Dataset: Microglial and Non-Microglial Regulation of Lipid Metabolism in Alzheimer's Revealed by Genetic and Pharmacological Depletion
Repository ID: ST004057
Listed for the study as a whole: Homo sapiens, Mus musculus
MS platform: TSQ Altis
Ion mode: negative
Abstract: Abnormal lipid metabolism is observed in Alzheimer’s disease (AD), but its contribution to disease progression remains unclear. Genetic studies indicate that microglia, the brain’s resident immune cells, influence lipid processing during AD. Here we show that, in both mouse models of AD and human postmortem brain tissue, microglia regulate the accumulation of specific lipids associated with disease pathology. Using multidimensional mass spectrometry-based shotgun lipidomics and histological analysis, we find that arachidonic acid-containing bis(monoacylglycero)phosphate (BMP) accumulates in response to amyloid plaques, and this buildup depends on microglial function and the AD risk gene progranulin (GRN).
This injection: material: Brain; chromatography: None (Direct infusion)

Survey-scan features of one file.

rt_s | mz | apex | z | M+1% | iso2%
2 | 607.2 | 2.3e4 | - | - | -
2 | 667.4 | 1.3e4 | - | - | -
2 | 650.3 | 1.2e4 | - | - | -
3 | 642.2 | 1.1e4 | - | - | -
3 | 648.6 | 8.5e3 | - | - | -
4 | 628.3 | 1.5e4 | - | - | -
4 | 677.1 | 1.3e4 | - | - | -
5 | 996.7 | 2.5e4 | 1 | 60 | -
5 | 698.6 | 1.2e4 | - | - | -
6 | 800.4 | 1.2e5 | 1 | 48 | 26
6 | 802.4 | 8.5e4 | 1 | 58 | -
6 | 955.6 | 2.9e4 | - | - | -
6 | 608.9 | 9.8e3 | - | - | -
6 | 675.5 | 2.5e4 | - | - | -
6 | 691.3 | 1.4e4 | - | - | -
6 | 995.7 | 1.2e4 | - | - | -
6 | 639.3 | 7.6e3 | - | - | -
6 | 621.7 | 6.9e3 | - | - | -
7 | 697.1 | 1.1e4 | - | - | -
7 | 616.0 | 1.1e4 | - | - | -
7 | 625.1 | 8.1e3 | - | - | -
8 | 736.9 | 1.9e4 | - | - | -
8 | 733.9 | 1.1e4 | - | - | -
9 | 615.1 | 6.9e3 | - | - | -
10 | 964.4 | 6.2e4 | - | - | -
10 | 992.4 | 3.0e4 | - | - | -
10 | 897.8 | 2.7e4 | - | - | -
10 | 656.2 | 5.2e4 | - | - | -
10 | 657.4 | 5.0e4 | - | - | -
10 | 661.3 | 4.2e4 | - | - | -
10 | 662.3 | 3.5e4 | 1 | 59 | -
10 | 665.2 | 3.5e4 | 1 | 63 | -
10 | 608.3 | 3.3e4 | - | - | -
10 | 655.2 | 3.0e4 | - | - | -
10 | 605.1 | 2.8e4 | - | - | -
10 | 995.4 | 2.7e4 | - | - | -
10 | 603.4 | 2.6e4 | - | - | -
10 | 607.3 | 2.1e4 | - | - | -
11 | 646.7 | 1.2e4 | - | - | -
12 | 748.8 | 4.5e4 | - | - | -
